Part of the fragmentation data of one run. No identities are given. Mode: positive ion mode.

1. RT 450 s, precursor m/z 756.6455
  {236.2383, 18}
  {364.2934, 19}
  {365.2972, 10}
  {393.2920, 10}
  {394.3024, 5}
  {558.5665, 13}
  {576.5750, 39}
  {594.5955, 5}
  {615.5649, 17}
  {738.6241, 100}

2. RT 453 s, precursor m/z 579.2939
  {301.1414, 100}
  {579.2943, 20}

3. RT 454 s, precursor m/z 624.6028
  {59.0628, 12}
  {327.2533, 25}
  {379.2885, 9}
  {435.3522, 10}
  {491.4005, 8}
  {519.4343, 8}
  {547.4597, 7}
  {587.4982, 7}
  {589.5054, 45}
  {624.6039, 100}

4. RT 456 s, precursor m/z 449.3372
  {59.0627, 50}
  {419.3106, 11}
  {449.3400, 100}

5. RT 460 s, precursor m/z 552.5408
  {264.2688, 46}
  {383.1372, 4}
  {439.2233, 11}
  {440.2085, 9}
  {459.0217, 5}
  {495.2806, 5}
  {496.2710, 31}
  {516.5154, 9}
  {534.5285, 100}
  {535.4769, 7}

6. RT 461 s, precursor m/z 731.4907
  {184.0730, 10}
  {308.3054, 6}
  {339.2895, 100}
  {340.2933, 84}
  {368.3328, 7}
  {392.2927, 62}
  {393.2914, 35}
  {590.5615, 46}
  {713.5403, 7}
  {713.5730, 6}

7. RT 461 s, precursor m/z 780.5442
  {307.3000, 4}
  {389.3045, 100}
  {392.2918, 40}
  {512.3093, 5}
  {639.5682, 27}

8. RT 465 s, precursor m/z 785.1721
  {184.0722, 100}
  {185.0747, 8}
  {644.6112, 6}
  {726.5145, 13}
  {760.5851, 5}

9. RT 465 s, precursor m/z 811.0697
  {626.5762, 8}
  {627.5871, 58}
  {628.5945, 5}
  {750.5762, 9}
  {751.5788, 100}
  {752.5825, 10}

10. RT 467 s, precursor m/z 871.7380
  {184.0732, 13}
  {811.6564, 4}
  {813.6850, 100}
  {871.7321, 24}

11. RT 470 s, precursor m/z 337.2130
  {59.0626, 100}
  {279.0922, 8}
  {337.2120, 74}

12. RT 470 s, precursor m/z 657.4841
  {309.0468, 3}
  {309.2388, 1}
  {310.0460, 4}
  {337.0782, 2}
  {338.0973, 3}
  {580.3540, 2}
  {592.3838, 21}
  {622.4186, 14}
  {640.4649, 3}
  {657.4849, 100}

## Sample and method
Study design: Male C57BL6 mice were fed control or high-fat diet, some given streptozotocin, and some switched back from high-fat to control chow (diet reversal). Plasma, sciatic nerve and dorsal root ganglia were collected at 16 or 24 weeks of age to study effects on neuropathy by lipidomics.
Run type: pooled QC
Dataset: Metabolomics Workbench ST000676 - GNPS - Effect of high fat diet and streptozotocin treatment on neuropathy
